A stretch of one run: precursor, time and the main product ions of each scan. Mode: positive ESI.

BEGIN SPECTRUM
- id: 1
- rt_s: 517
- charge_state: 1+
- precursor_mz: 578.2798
m/z	abundance
239.2560	9
265.2556	14
443.1127	7
469.1984	6
473.3110	6
491.2749	6
497.2364	11
504.3587	9
525.1944	11
533.4289	7
534.3647	7
542.3069	7
543.3483	59
550.3291	6
560.3056	69
561.2735	100
569.2455	15
570.0673	12
END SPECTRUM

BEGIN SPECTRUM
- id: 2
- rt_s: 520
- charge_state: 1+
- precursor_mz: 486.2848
m/z	abundance
119.0544	10
207.1071	18
227.0994	8
238.1588	8
301.1462	7
318.0196	20
336.1002	45
352.1744	33
372.3212	7
391.9905	9
399.1292	7
443.3208	8
450.2438	9
451.2119	10
468.2495	100
469.2246	72
477.2021	14
477.8273	11
END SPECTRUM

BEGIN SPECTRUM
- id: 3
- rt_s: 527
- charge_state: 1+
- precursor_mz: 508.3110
m/z	abundance
367.1672	7
421.2455	5
428.2472	6
447.2872	6
452.2156	4
462.2899	4
464.2921	12
472.3732	4
473.2577	100
489.6851	7
490.3131	32
491.2108	78
491.8809	4
499.0602	8
499.7613	7
END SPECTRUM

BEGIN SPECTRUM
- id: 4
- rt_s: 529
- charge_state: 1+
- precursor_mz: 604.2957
m/z	abundance
467.3086	5
469.3179	9
485.1873	13
487.2158	7
493.2455	10
513.2306	66
525.2618	7
531.1891	16
543.2875	8
568.5771	4
569.2747	100
586.2968	14
587.2736	51
END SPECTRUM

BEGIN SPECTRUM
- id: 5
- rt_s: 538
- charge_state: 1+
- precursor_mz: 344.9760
m/z	abundance
155.0342	10
173.1180	12
217.0464	7
271.0414	15
272.0812	24
285.1090	7
287.1774	6
289.1648	8
299.1390	13
301.2001	6
309.1492	12
313.1833	5
315.0714	7
317.1924	8
326.3526	26
327.1753	100
328.2050	22
328.9531	9
END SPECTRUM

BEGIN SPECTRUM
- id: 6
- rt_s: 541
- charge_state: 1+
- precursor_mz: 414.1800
m/z	abundance
209.0748	18
229.0341	71
397.0833	100
END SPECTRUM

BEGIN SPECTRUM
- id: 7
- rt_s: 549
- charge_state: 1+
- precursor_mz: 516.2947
m/z	abundance
375.2318	9
429.2230	18
430.1524	5
453.2303	7
454.2389	6
459.1346	18
460.2309	51
470.2662	15
472.1682	7
473.2614	12
480.5289	14
481.2817	29
486.2198	11
497.3539	11
498.2393	67
499.2169	100
507.4654	31
508.2876	7
END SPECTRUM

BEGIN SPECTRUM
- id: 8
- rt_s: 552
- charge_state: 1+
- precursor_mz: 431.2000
m/z	abundance
119.0252	100
119.9977	18
133.0132	14
135.0019	74
267.1067	15
279.0867	15
280.0972	18
281.1293	51
295.0859	15
311.1115	20
319.0370	17
320.1043	11
320.9107	8
325.1678	11
343.1292	16
412.2189	15
413.1924	64
414.1918	6
END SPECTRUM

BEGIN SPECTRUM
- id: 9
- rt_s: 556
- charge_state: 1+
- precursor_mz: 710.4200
m/z	abundance
531.3062	7
548.3668	7
549.2740	8
602.3750	6
603.3381	28
620.3378	6
621.3640	31
675.3771	12
692.4195	14
693.3978	100
END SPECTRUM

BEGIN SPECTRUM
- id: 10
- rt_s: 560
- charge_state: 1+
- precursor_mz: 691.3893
m/z	abundance
472.2927	7
482.2195	8
554.2716	7
572.2715	7
603.9591	6
617.3769	6
618.2247	9
627.1046	6
631.4501	9
635.3104	12
645.3535	10
647.4686	14
655.2402	13
656.2744	29
661.5385	10
673.3157	100
674.3469	76
683.0903	8
END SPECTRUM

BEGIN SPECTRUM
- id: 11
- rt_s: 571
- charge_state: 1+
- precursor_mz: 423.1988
m/z	abundance
196.2288	6
201.0075	6
208.1899	5
209.2339	4
210.1337	8
211.1600	5
261.1100	7
323.1550	46
367.1313	44
377.2454	7
387.1451	6
388.3631	7
404.3109	60
405.2355	100
406.2333	36
414.3409	4
END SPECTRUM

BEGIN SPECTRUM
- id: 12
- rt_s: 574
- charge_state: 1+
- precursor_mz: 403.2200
m/z	abundance
201.1123	40
202.1045	36
203.1034	38
312.1778	7
313.1551	19
329.1827	10
330.1846	31
331.1755	100
385.2221	28
386.1434	7
END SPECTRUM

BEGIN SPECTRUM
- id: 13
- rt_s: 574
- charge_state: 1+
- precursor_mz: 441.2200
m/z	abundance
133.0647	2
196.1693	30
197.1727	26
198.1759	2
210.1849	18
211.1885	18
212.1908	2
213.1958	6
214.1993	7
227.2114	3
228.2146	3
233.1512	2
329.0358	3
347.0908	2
404.3346	3
405.3163	3
423.3295	2
441.2243	100
END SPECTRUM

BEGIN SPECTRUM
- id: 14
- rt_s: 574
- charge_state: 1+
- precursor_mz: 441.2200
m/z	abundance
196.1114	15
197.1168	12
210.1357	12
211.1206	13
213.1169	15
214.1370	14
227.1148	13
228.1349	11
230.1214	5
244.1470	6
245.1361	8
335.1008	7
347.0749	6
404.3388	9
405.3206	9
422.3427	100
423.2958	66
424.2489	12
END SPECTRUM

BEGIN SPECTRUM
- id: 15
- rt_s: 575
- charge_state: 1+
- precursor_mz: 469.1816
m/z	abundance
173.0253	5
244.9950	9
317.1327	6
319.0849	7
335.1166	9
367.1501	24
375.1041	5
384.1400	6
395.2682	5
397.2756	6
413.1817	35
441.2160	4
450.2414	48
451.2483	100
452.2691	10
END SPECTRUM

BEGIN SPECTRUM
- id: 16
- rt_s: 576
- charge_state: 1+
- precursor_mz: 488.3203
m/z	abundance
132.9948	13
321.1816	7
377.1300	18
386.2153	6
394.0694	32
398.2810	6
411.2360	7
415.1863	6
429.2030	8
442.1725	17
444.5336	15
445.1849	30
452.3008	7
453.2249	35
470.2405	99
471.1917	100
472.0501	8
479.3066	16
END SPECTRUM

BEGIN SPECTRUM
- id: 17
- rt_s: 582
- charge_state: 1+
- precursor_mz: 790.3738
m/z	abundance
605.5842	90
739.3856	100
740.0403	5
755.3876	31
END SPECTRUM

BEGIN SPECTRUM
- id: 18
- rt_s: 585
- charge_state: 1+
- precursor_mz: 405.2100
m/z	abundance
135.0143	11
191.0376	9
192.0699	12
237.0864	54
238.0593	83
287.0482	9
331.1283	23
333.1323	10
335.1908	7
349.1786	11
359.2080	18
361.2619	7
369.2909	16
370.2155	8
377.2298	10
387.1847	100
388.1662	28
396.7696	9
END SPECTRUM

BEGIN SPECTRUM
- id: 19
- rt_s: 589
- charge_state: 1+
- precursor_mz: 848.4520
m/z	abundance
643.3513	17
715.4227	45
741.3792	28
759.3705	49
813.3201	8
831.4027	100
END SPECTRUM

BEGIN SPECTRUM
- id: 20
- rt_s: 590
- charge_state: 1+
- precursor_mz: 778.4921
m/z	abundance
387.4080	9
392.4087	15
485.2004	5
579.6207	11
593.5494	33
605.6113	8
627.6339	5
641.4121	5
673.4299	21
715.3674	5
725.4544	8
732.2825	5
733.1750	7
734.3978	5
742.5640	8
743.4961	42
760.4158	56
761.4705	100
END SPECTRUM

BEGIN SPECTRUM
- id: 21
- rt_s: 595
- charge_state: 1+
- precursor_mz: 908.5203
m/z	abundance
401.2023	7
529.2723	6
601.3346	13
619.3928	5
648.5695	8
729.3685	50
747.4240	21
801.4402	84
819.4498	48
873.4335	22
890.7288	10
891.5452	100
END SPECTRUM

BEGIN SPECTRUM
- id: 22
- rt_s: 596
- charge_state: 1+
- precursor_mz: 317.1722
m/z	abundance
261.0948	13
271.1536	23
279.1674	10
289.1398	5
299.1437	100
END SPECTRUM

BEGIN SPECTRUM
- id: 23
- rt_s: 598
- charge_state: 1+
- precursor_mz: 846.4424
m/z	abundance
415.2149	100
432.2537	96
433.1490	9
485.3571	8
564.2775	9
586.8103	10
609.3444	15
661.6877	51
725.0042	10
737.3999	10
741.2626	34
791.3364	9
802.5399	17
811.3635	42
827.5921	8
828.3680	25
829.5132	19
833.9512	8
END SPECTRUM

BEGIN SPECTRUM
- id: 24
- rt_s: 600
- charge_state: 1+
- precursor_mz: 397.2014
m/z	abundance
119.0432	100
263.0598	15
277.0471	5
379.2195	12
END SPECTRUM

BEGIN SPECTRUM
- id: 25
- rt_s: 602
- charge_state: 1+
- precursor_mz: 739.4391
m/z	abundance
265.2694	11
279.0783	11
325.2693	15
469.1090	43
497.1861	14
515.2556	49
603.4938	17
641.4955	13
644.3442	42
645.2324	11
679.3880	37
693.3598	27
695.3105	11
703.3481	9
704.4196	34
721.2912	100
722.3897	86
739.4380	96
END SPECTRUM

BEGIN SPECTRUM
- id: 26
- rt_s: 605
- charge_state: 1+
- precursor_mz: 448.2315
m/z	abundance
239.1092	7
297.1477	5
309.1010	7
413.1834	5
430.4273	12
431.1749	100
439.4094	12
END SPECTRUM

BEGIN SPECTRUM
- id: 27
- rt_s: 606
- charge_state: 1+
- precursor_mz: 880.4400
m/z	abundance
448.1093	9
449.1796	21
450.1667	45
606.0148	6
631.4445	6
665.3708	100
679.4176	6
729.3553	6
771.4984	6
779.5183	5
824.2103	7
827.4429	7
834.4572	11
844.4616	6
845.4872	43
853.2084	6
862.5534	44
863.5823	34
END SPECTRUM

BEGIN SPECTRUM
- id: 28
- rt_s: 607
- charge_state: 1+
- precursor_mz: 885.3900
m/z	abundance
282.9932	11
453.1735	73
454.1661	100
455.1559	63
603.6708	6
625.5493	34
749.5143	15
867.3405	18
868.3375	8
END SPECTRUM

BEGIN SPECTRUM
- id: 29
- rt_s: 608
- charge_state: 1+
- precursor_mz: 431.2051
m/z	abundance
119.0762	29
135.0420	100
279.0779	19
280.0854	8
281.0916	11
297.0855	71
413.1562	35
414.2230	4
END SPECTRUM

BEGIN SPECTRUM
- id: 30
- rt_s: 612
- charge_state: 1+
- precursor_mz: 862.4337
m/z	abundance
651.6124	15
655.7580	7
663.3457	7
677.5230	35
695.4601	20
744.7065	8
757.4418	7
768.4536	9
790.1983	7
802.5217	9
816.0809	12
818.5112	13
819.4582	9
826.5751	7
827.4432	100
832.4724	7
844.3957	70
845.4265	67
END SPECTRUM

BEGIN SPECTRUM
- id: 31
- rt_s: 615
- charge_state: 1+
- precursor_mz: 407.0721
m/z	abundance
291.1620	7
293.1734	25
313.1162	7
315.2899	4
333.1730	15
337.1776	100
351.1537	6
361.1519	25
371.2589	6
375.1464	4
388.2593	6
389.1909	36
390.1681	11
END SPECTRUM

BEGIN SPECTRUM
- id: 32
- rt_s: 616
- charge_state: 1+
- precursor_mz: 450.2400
m/z	abundance
361.2105	4
380.2250	5
383.0624	6
386.8795	10
393.1686	5
394.1751	13
403.9841	5
415.1850	9
431.4344	6
432.2615	36
433.1820	100
441.3813	5
END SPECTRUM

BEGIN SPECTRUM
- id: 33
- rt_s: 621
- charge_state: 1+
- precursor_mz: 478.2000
m/z	abundance
119.0287	66
120.0119	36
121.0591	10
251.0839	17
252.1063	11
253.1196	14
279.0543	9
280.1110	9
281.1003	12
328.1274	10
358.1669	17
415.1705	25
432.1802	96
442.3564	9
443.2464	13
460.1649	76
461.1761	100
469.9720	47
END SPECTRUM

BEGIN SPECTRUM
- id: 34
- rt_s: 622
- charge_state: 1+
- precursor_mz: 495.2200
m/z	abundance
134.9986	12
136.0079	8
209.0560	11
210.0445	12
325.1551	6
326.1622	14
327.1550	16
328.1743	6
449.2073	5
459.2355	5
460.2126	5
476.2691	4
477.2747	32
478.2150	100
END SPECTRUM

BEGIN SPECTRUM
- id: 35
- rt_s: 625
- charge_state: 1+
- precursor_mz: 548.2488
m/z	abundance
191.0598	8
363.1891	5
441.2196	4
513.2762	100
530.3344	22
531.3572	58
END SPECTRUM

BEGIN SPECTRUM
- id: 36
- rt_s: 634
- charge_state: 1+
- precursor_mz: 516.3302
m/z	abundance
137.9697	5
375.2423	16
382.1744	11
415.2621	26
417.2884	5
430.2942	8
453.3143	5
460.3016	5
461.3502	6
472.1841	4
481.3210	19
486.2738	8
498.2358	41
499.2805	100
END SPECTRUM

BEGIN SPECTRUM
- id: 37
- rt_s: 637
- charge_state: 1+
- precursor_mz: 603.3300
m/z	abundance
201.0778	13
202.0809	9
203.0631	5
329.1399	6
330.1453	8
331.1326	8
385.1966	4
401.2318	15
402.2169	27
403.2133	39
513.2835	10
529.3006	5
530.3012	25
531.2933	100
585.3218	32
END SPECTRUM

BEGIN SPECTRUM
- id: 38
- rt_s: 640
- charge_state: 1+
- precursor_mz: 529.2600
m/z	abundance
201.0706	21
311.1179	5
329.1257	29
383.2134	5
401.1832	100
419.2181	5
511.2601	35
END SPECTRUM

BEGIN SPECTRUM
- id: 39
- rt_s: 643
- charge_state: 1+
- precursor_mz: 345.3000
m/z	abundance
240.2040	29
241.1738	52
242.1972	100
271.0616	45
327.1503	13
END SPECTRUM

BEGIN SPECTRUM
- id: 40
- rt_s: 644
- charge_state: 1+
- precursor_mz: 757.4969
m/z	abundance
269.1177	13
310.3499	8
327.0392	15
343.1443	100
355.0961	10
437.2878	41
504.1723	8
603.7610	13
666.8525	19
694.3606	10
698.4935	10
711.5361	13
713.2877	11
714.7390	12
722.7032	28
739.5010	45
740.5395	21
748.5903	13
END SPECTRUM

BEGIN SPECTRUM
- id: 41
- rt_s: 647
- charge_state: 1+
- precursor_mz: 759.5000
m/z	abundance
183.9947	31
344.2042	6
345.1009	26
605.5618	100
623.3524	32
624.5117	5
667.3073	6
668.2922	7
685.2809	4
686.3737	10
699.5120	4
715.4622	15
724.4319	20
729.3090	5
741.3063	34
742.3921	47
END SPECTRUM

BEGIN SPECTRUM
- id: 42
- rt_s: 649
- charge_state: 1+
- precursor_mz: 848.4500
m/z	abundance
415.2705	96
416.2719	100
417.2594	51
432.4229	92
433.2257	84
434.2988	41
453.1625	12
490.4673	19
585.2586	14
652.2503	14
668.3052	12
694.5968	11
715.6845	11
747.6716	36
755.3670	13
813.4547	26
830.5114	13
831.5570	16
END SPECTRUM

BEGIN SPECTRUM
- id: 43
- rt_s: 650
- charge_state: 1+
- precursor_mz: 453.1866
m/z	abundance
210.1353	21
226.1564	8
227.1604	12
243.0714	4
244.1227	8
319.1443	5
417.2691	5
418.3452	3
434.2630	4
435.3122	54
436.2895	20
453.1901	100
END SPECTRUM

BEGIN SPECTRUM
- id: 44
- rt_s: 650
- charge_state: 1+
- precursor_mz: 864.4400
m/z	abundance
301.2976	5
307.1472	6
433.2361	5
437.2429	5
450.3271	5
529.5039	6
535.5607	5
653.7036	12
679.6342	6
697.5579	5
698.3646	5
754.5731	6
759.5999	10
808.4911	8
811.4305	5
829.4853	23
846.5064	44
847.5961	100
END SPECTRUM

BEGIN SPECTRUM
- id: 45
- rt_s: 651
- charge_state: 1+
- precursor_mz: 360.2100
m/z	abundance
135.0802	10
136.0835	6
161.0957	15
162.0987	17
163.1036	6
191.1064	59
192.1095	100
193.1121	75
283.1617	5
316.2824	9
END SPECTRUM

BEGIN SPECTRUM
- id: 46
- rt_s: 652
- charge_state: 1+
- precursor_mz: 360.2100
m/z	abundance
191.0638	60
192.0619	100
193.0577	74
325.1342	4
END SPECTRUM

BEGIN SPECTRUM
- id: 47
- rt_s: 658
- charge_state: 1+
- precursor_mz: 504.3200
m/z	abundance
113.0055	10
299.1318	9
363.2242	5
415.1823	11
431.2997	7
448.1658	6
458.2394	6
469.2286	26
486.3156	21
487.2534	100
495.9175	4
END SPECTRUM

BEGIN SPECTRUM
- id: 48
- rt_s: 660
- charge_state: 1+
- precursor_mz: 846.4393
m/z	abundance
228.9540	8
415.2844	100
416.0628	21
432.1978	73
552.7774	23
598.3854	10
635.3894	8
661.7020	32
705.2986	10
714.2388	11
793.4792	11
804.4103	12
810.6563	8
811.5458	18
816.0504	8
817.3459	7
828.2683	13
829.8279	11
END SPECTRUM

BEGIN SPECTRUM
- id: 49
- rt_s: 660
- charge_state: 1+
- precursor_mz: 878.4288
m/z	abundance
319.3345	31
376.1871	16
432.1929	17
447.3127	20
448.1282	36
547.4111	26
577.6777	16
582.0820	27
679.5909	20
693.5408	34
737.5763	63
758.4440	15
764.9473	16
843.4230	69
852.2291	30
860.5163	100
861.5366	70
862.8508	31
END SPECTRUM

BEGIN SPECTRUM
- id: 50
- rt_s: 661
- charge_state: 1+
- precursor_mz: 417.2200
m/z	abundance
119.0853	100
120.0886	66
121.0919	16
END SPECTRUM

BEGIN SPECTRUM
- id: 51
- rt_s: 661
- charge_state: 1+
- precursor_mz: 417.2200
m/z	abundance
119.0250	100
120.0180	68
121.0092	20
126.9651	7
133.0900	4
278.0399	5
279.0526	7
295.0485	4
296.0686	16
297.0682	25
END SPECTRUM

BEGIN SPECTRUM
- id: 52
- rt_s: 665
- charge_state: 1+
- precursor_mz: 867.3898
m/z	abundance
437.1571	62
453.1652	100
849.3854	12
END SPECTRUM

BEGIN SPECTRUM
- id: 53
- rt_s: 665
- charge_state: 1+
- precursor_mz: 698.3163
m/z	abundance
106.0650	18
132.0441	98
150.0546	95
192.1013	4
225.1015	5
243.1124	15
249.0653	19
269.0916	50
287.1016	19
297.1592	14
305.1125	6
323.1382	100
341.1487	61
356.1390	5
413.2060	19
472.1866	6
END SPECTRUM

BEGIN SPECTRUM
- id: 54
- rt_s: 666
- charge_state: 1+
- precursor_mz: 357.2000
m/z	abundance
91.9916	6
105.1061	7
119.0856	9
120.9410	6
132.9157	7
167.1062	9
184.0963	100
195.1012	40
213.1150	8
217.7611	6
223.0968	7
238.1059	20
243.2923	8
266.1026	24
269.1256	8
270.9615	6
282.2847	6
357.2019	40
END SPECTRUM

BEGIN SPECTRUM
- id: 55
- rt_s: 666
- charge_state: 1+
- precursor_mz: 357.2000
m/z	abundance
119.0778	7
126.0763	14
177.1391	8
184.0775	100
195.0548	86
213.1082	99
223.0431	27
238.1595	21
241.1163	8
254.2085	24
266.0549	91
269.0862	15
284.0787	13
301.2698	9
311.1501	10
321.2758	9
322.1951	11
339.2609	55
END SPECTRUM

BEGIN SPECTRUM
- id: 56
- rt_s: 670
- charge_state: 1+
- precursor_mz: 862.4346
m/z	abundance
417.2671	18
535.5381	27
570.3961	17
646.1793	16
651.4719	64
655.8327	17
677.7538	69
705.7584	29
714.1514	16
726.7039	24
747.4224	19
789.2476	26
816.5508	26
819.1887	18
827.4846	100
833.3516	18
844.3228	48
845.5500	82
END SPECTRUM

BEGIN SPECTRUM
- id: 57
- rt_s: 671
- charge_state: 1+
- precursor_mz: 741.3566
m/z	abundance
201.0445	7
323.1125	7
329.1288	5
401.1873	13
451.1889	13
523.2799	7
541.2657	28
607.2902	9
651.2870	100
651.9277	5
669.3129	50
697.4007	23
705.3647	7
706.3002	5
723.3389	25
END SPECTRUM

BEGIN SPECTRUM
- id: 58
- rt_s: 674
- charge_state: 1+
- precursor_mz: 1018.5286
m/z	abundance
320.2715	14
768.2610	17
801.4324	24
833.7039	17
883.4058	13
896.5002	18
898.7813	14
904.5976	14
913.2854	23
929.3989	42
955.5976	30
972.3704	43
974.4515	52
983.3781	100
984.0438	19
990.3217	14
1000.6264	87
1001.6158	77
END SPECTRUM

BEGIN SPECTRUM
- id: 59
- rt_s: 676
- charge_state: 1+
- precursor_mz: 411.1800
m/z	abundance
111.0228	12
119.0551	9
132.9951	100
201.1387	4
215.0599	16
243.0728	37
261.0718	59
277.0704	32
283.1244	6
351.1752	4
355.1375	4
365.2057	13
375.2449	10
392.3161	13
393.2269	58
394.2382	12
402.4788	6
END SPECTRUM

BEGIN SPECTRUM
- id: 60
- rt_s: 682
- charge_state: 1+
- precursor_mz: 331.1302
m/z	abundance
83.0847	9
174.9704	56
180.9683	5
227.0005	7
231.0323	35
249.0857	5
274.1072	5
275.0378	100
285.1382	10
295.1624	6
303.1580	7
312.1824	11
313.1602	54
END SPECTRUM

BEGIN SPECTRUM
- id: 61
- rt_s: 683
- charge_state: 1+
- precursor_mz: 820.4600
m/z	abundance
730.4213	7
731.4143	11
802.5189	81
803.4251	100
804.1780	5
END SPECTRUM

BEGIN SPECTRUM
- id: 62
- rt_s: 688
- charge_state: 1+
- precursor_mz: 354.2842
m/z	abundance
103.0648	100
175.0500	73
337.1686	45
END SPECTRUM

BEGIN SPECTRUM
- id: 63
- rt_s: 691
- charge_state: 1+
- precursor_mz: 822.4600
m/z	abundance
733.4113	8
804.4676	31
805.4616	100
END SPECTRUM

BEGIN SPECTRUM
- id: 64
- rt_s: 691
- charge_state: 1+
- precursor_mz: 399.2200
m/z	abundance
119.0854	100
120.0887	9
133.0645	6
213.0544	5
361.2345	5
END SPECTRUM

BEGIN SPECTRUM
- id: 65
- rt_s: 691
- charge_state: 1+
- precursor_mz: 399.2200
m/z	abundance
119.0442	100
120.1074	6
128.9789	7
133.0134	7
199.0550	5
249.0894	6
261.0774	18
263.1060	12
279.0917	28
299.1440	25
329.1799	5
343.2009	5
353.1968	8
363.2568	11
367.1259	6
371.1837	4
381.2470	82
382.1821	6
END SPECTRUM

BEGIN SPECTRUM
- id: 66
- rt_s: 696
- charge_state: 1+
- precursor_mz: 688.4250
m/z	abundance
653.3684	11
670.3214	15
671.4807	100
END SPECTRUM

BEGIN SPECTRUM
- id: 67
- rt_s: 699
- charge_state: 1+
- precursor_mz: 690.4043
m/z	abundance
255.1462	14
273.1629	11
401.2151	7
455.2823	16
473.3016	23
601.3538	34
655.4020	100
673.3874	66
END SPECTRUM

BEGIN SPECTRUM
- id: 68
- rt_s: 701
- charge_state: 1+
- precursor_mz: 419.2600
m/z	abundance
191.0492	16
192.0533	17
209.0786	34
210.0895	30
251.1259	62
252.1377	100
341.1601	5
342.1528	30
363.1398	12
383.1991	8
384.2131	29
401.2210	7
402.2153	17
END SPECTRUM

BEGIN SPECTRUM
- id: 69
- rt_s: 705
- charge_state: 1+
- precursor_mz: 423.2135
m/z	abundance
293.1617	14
294.0569	13
324.3970	5
341.2764	5
349.2815	9
352.2347	5
363.2534	7
367.2401	13
377.2432	17
379.1858	5
385.2470	8
387.2343	14
388.3217	32
391.1984	5
395.2124	7
404.3469	11
405.2452	100
406.3211	65
END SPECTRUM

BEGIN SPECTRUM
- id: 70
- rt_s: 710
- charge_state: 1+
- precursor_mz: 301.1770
m/z	abundance
213.0840	5
217.1111	6
227.1527	5
231.1407	5
240.2209	17
241.1500	8
243.1343	4
245.1988	14
255.1836	30
257.2793	4
259.1496	9
265.1928	8
273.2039	28
282.2459	7
283.1789	100
END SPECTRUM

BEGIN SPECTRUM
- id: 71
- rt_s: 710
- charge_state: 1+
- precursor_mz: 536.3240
m/z	abundance
97.0646	5
115.0752	100
149.0445	24
167.0552	10
184.0729	13
221.0839	6
281.0504	35
299.0611	57
337.2723	9
344.9746	13
359.0280	6
415.0346	19
460.9504	6
520.9173	57
END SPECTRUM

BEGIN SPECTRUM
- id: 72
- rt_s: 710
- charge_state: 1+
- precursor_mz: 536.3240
m/z	abundance
501.2582	100
503.0635	6
518.4324	10
519.1994	19
END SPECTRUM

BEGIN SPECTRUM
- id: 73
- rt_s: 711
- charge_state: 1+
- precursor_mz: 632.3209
m/z	abundance
135.0151	10
341.3030	4
419.2183	15
447.2265	13
503.2640	4
521.2578	100
571.1816	47
571.9258	18
597.3041	33
614.6035	14
615.4084	14
623.2621	57
623.9561	14
END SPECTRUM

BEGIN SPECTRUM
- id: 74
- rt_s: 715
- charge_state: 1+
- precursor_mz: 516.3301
m/z	abundance
119.0059	9
120.0147	4
252.1519	4
279.0797	7
280.1484	6
373.1705	30
414.1685	7
443.2913	4
460.2351	8
470.3354	8
481.2579	10
498.2311	26
499.2809	100
499.9019	5
504.4749	12
507.5026	19
END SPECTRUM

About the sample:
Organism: Homo sapiens
MS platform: LTQ Orbitrap Velos
Preparation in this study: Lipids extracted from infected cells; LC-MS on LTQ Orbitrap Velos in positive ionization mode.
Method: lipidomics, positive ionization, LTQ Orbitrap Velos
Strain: 2B4
Dose: MOI 5
Time: 0 h post-infection
Material: cells
Treatment: mock infection
Title: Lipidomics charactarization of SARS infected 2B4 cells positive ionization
